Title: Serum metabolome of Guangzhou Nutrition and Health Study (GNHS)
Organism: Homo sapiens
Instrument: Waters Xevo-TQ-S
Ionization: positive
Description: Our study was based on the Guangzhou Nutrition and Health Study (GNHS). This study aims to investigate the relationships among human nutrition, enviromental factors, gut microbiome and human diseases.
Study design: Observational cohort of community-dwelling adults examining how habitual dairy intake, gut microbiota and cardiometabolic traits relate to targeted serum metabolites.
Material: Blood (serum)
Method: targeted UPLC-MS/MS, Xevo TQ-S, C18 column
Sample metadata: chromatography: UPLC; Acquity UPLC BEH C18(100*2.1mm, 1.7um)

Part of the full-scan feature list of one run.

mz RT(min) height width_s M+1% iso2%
282.100 0.56 1.2e4 1 - -
75.800 0.56 6.6e3 1 - -
310.200 0.64 8.8e5 3 - -
282.100 0.78 8.3e5 2 - -
310.200 0.79 1.8e6 2 - -
121.900 0.80 7.4e3 2 - -
121.900 0.83 1.0e4 1 - -
368.100 0.84 7.5e3 0 - -
282.100 0.89 1.4e4 1 - -
121.900 0.90 7.6e3 1 - -
121.900 0.91 9.0e3 1 - -
368.100 0.96 3.0e3 1 - -
121.900 0.96 1.6e4 0 - -
282.100 1.04 1.9e4 5 - -
121.900 1.05 1.3e4 4 - -
121.900 1.14 1.3e4 2 - -
282.100 1.16 1.6e5 2 - -
282.100 1.36 9.6e5 3 - -
121.900 1.37 8.0e3 4 - -
